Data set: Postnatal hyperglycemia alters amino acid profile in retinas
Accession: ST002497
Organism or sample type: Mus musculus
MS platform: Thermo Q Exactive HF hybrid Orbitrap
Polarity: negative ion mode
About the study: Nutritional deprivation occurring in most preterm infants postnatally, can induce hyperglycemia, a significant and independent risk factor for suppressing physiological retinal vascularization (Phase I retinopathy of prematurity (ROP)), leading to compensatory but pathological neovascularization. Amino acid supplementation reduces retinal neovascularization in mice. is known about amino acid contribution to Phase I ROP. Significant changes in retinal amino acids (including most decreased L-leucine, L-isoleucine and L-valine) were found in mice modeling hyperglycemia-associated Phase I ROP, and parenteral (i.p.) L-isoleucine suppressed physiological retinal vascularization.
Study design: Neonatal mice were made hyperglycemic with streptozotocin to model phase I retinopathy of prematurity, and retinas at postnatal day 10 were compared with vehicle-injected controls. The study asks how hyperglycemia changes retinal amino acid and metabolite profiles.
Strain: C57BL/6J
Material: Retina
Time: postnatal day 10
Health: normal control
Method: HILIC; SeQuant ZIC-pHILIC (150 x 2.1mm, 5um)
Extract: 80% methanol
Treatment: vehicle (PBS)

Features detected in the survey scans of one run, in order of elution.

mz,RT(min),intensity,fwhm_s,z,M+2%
728.7954,13.13,1.6e4,18,-,-
442.0520,13.15,6.0e4,15,2,-
532.8410,13.15,4.2e4,28,-,-
308.9681,13.15,3.5e4,18,-,-
266.9577,13.15,2.3e4,11,-,-
272.9470,13.17,4.0e4,20,-,-
630.8179,13.17,2.9e4,19,-,-
165.0182,13.20,5.0e4,35,-,-
93.0177,13.20,3.8e4,32,-,-
454.8382,13.22,4.0e4,26,-,-
387.1171,13.22,3.8e4,15,-,-
356.8613,13.22,2.8e4,41,-,-
662.9891,13.22,2.1e4,8,-,-
505.9882,13.24,9.6e4,21,-,-
387.0097,13.24,5.8e4,15,-,-
98.9655,13.24,3.8e4,6,-,-
543.0302,13.24,2.2e4,15,-,-
503.1617,13.26,3.3e4,19,-,-
198.0034,13.26,1.8e4,13,-,-
535.0371,13.31,1.0e5,15,1,-
352.8898,13.31,8.4e4,44,-,-
417.0201,13.31,4.6e4,14,-,-
203.0664,13.31,4.3e4,14,-,-
274.1405,13.31,2.6e4,19,-,-
96.9604,13.31,2.3e4,25,-,-
280.0128,13.31,2.2e4,19,-,-
316.9537,13.31,1.9e4,17,-,-
91.0386,13.31,1.9e4,25,-,-
319.0430,13.34,1.3e5,17,1,-
394.8459,13.34,4.1e4,21,-,-
170.9958,13.34,3.1e4,47,-,-
98.9546,13.34,2.6e4,29,-,-
257.9837,13.34,2.4e4,13,-,-
135.0566,13.36,4.4e4,13,-,-
304.9816,13.39,1.0e5,18,1,-
685.0068,13.39,5.3e4,15,1,-
434.8637,13.39,4.6e4,41,-,-
282.5216,13.39,3.7e4,15,2,-
500.9717,13.39,2.9e4,14,-,-
364.9579,13.39,2.5e4,18,-,-
456.8459,13.39,1.9e4,35,-,-
782.9848,13.39,1.9e4,15,-,-
304.9910,13.41,1.1e5,15,1,-
272.9235,13.41,6.0e4,27,-,-
587.0297,13.41,4.9e4,14,1,-
663.0250,13.41,4.2e4,15,1,-
414.0186,13.41,3.1e4,14,-,-
426.9136,13.41,2.4e4,15,-,-
565.2900,13.41,2.4e4,10,-,-
161.0080,13.41,2.0e4,15,-,-
706.9891,13.41,2.0e4,17,-,-
564.8086,13.41,2.0e4,12,-,-
226.9954,13.41,1.7e4,14,-,-
266.0877,13.43,1.1e5,14,1,-
364.0647,13.43,5.5e4,12,-,-
279.5660,13.43,5.0e4,14,2,-
415.0361,13.43,4.3e4,14,-,-
312.9768,13.43,2.5e4,15,-,-
283.0293,13.43,1.9e4,15,-,-
332.8903,13.43,1.8e4,24,-,-
245.0272,13.43,1.6e4,15,-,-
425.0378,13.43,1.6e4,20,-,-
314.9797,13.43,1.6e4,17,-,-
263.0380,13.46,8.2e4,15,1,-
328.9367,13.46,3.2e4,18,-,-
372.0515,13.46,2.7e4,8,-,-
397.0791,13.46,1.9e4,14,-,-
256.9170,13.46,1.6e4,28,-,-
201.0371,13.48,1.1e5,17,1,-
161.0444,13.48,9.6e4,15,-,-
394.0670,13.48,9.0e4,12,-,-
236.9020,13.48,8.3e4,26,-,-
423.0220,13.48,5.1e4,12,-,-
319.0366,13.48,4.5e4,14,-,-
285.0185,13.48,4.1e4,12,-,-
321.0630,13.48,3.3e4,18,-,-
91.0386,13.48,2.3e4,12,-,-
256.9096,13.48,2.2e4,26,-,-
320.0747,13.48,2.2e4,15,-,-
125.0232,13.48,2.1e4,17,-,-
241.0299,13.48,2.1e4,15,-,-
173.0081,13.48,2.0e4,29,-,-
362.9958,13.48,1.6e4,14,-,-
359.1191,13.50,7.2e4,11,-,-
355.0100,13.50,6.5e4,15,-,-
369.9763,13.50,6.4e4,11,-,-
96.9859,13.50,6.0e4,14,-,-
346.9473,13.50,5.7e4,19,-,-
390.9543,13.50,4.3e4,14,-,-
179.0991,13.50,3.4e4,8,-,-
255.9123,13.50,3.3e4,27,-,-
418.9734,13.50,3.1e4,18,-,-
367.1049,13.50,3.1e4,9,-,-
482.1018,13.50,3.0e4,18,-,-
235.0129,13.50,2.5e4,17,-,-
194.9957,13.50,2.1e4,10,-,-
94.9965,13.50,2.0e4,18,-,-
308.9777,13.50,2.0e4,17,-,-
260.1248,13.50,1.8e4,11,-,-
207.0685,13.50,1.7e4,10,-,-
361.0070,13.50,1.6e4,15,-,-
404.0135,13.52,1.2e5,11,1,-
252.9237,13.52,8.6e4,22,-,-
314.8797,13.52,7.1e4,29,-,-
336.8871,13.52,6.6e4,39,-,-
135.0572,13.52,5.7e4,11,-,-
396.9914,13.52,5.1e4,17,-,-
415.0754,13.52,4.4e4,10,-,-
134.9995,13.52,4.0e4,17,-,-
320.9964,13.52,3.1e4,18,-,-
179.0106,13.52,2.5e4,17,-,-
270.9857,13.52,2.2e4,28,-,-
554.8228,13.52,1.6e4,27,-,-
481.0500,13.54,9.2e4,15,-,-
125.8991,13.54,4.8e4,101,-,-
317.0984,13.54,4.6e4,11,1,-
182.9958,13.54,3.5e4,18,-,-
234.9130,13.54,3.0e4,22,-,-
181.0131,13.54,2.6e4,15,-,-
175.9454,13.54,2.1e4,31,-,-
403.1466,13.59,8.4e4,14,1,-
293.9686,13.59,5.4e4,12,-,-
460.0273,13.59,5.2e4,14,-,-
94.9627,13.61,2.5e4,31,-,-
384.0324,13.61,2.0e4,14,-,-
276.8947,13.61,1.9e4,39,-,-
91.0051,13.61,1.8e4,68,-,-
482.0093,13.61,1.8e4,13,-,-
482.0535,13.61,1.7e4,14,-,-
180.5206,13.64,3.3e4,16,-,-
184.9846,13.66,8.0e4,14,-,-
332.1095,13.66,4.5e4,13,1,-
536.0690,13.66,2.6e4,16,-,-
387.0921,13.66,2.5e4,13,-,-
93.0177,13.68,3.7e4,37,-,-
356.9989,13.68,3.3e4,22,-,-
260.8919,13.68,2.6e4,13,-,-
105.0181,13.68,1.7e4,50,-,-
220.8990,13.68,1.6e4,20,-,-
500.0827,13.71,1.4e5,10,1,-
238.9097,13.71,4.4e4,16,-,-
254.9907,13.71,2.4e4,15,-,-
742.0692,13.73,3.8e4,13,1,-
196.9279,13.73,2.2e4,16,-,-
175.0350,13.73,1.9e4,13,-,-
401.0519,13.75,1.5e5,9,-,-
443.0160,13.75,5.9e4,17,1,25
199.9683,13.75,3.2e4,25,-,-
309.5060,13.75,2.4e4,13,-,-
461.0268,13.78,1.2e5,17,1,-
423.0420,13.78,4.7e4,17,-,-
151.5385,13.78,4.5e4,8,-,-
511.1050,13.78,3.9e4,16,1,-
194.9049,13.78,3.9e4,8,-,-
479.0372,13.78,2.0e4,16,-,-
325.0648,13.80,1.3e5,14,1,-
116.9273,13.80,5.9e4,8,-,-
395.0469,13.80,5.4e4,18,-,-
403.0080,13.80,4.1e4,9,-,-
521.0191,13.80,2.3e4,15,-,-
493.0242,13.80,2.2e4,19,-,-
347.0468,13.80,1.7e4,17,-,-
244.0457,13.84,1.6e4,10,-,-
128.0341,13.86,1.5e5,17,1,57
579.1792,13.86,4.4e4,11,1,-
318.0936,13.86,2.9e4,16,-,-
98.9656,13.86,2.8e4,38,-,-
200.0556,13.86,2.8e4,12,-,-
563.1130,13.86,2.7e4,16,1,-
226.0350,13.86,2.0e4,16,-,-
276.0850,13.86,1.8e4,13,-,-
297.0700,13.88,1.2e5,14,1,-
241.0113,13.88,9.2e4,16,1,-
495.1102,13.88,5.2e4,17,1,-
304.0807,13.88,4.9e4,13,-,-
96.0079,13.88,4.3e4,16,-,-
302.0100,13.88,3.9e4,14,-,-
489.0762,13.88,3.6e4,19,-,-
513.1207,13.88,3.0e4,14,-,-
115.0444,13.88,2.6e4,13,-,-
459.0656,13.88,2.6e4,14,-,-
319.0516,13.88,2.2e4,17,-,-
257.0774,13.88,2.0e4,14,-,-
350.1023,13.88,1.9e4,13,-,-
601.1616,13.88,1.7e4,9,-,-
417.0288,13.88,1.6e4,20,-,-
551.1844,13.88,1.5e4,9,-,-
303.1772,13.90,5.5e4,13,-,-
545.1025,13.90,2.5e4,14,-,-
137.5411,13.90,2.2e4,13,-,-
91.0388,13.90,1.8e4,23,-,-
429.0872,13.93,1.2e5,13,1,-
523.0574,13.93,1.1e5,17,1,9
80.9639,13.93,8.0e4,90,-,-
402.0105,13.95,6.8e4,15,1,-
212.0358,13.95,4.5e4,13,2,-
304.0606,13.95,2.1e4,15,-,-
332.0207,13.97,9.1e4,15,1,8
447.0622,13.97,7.4e4,15,1,10
545.0396,13.97,3.3e4,17,-,-
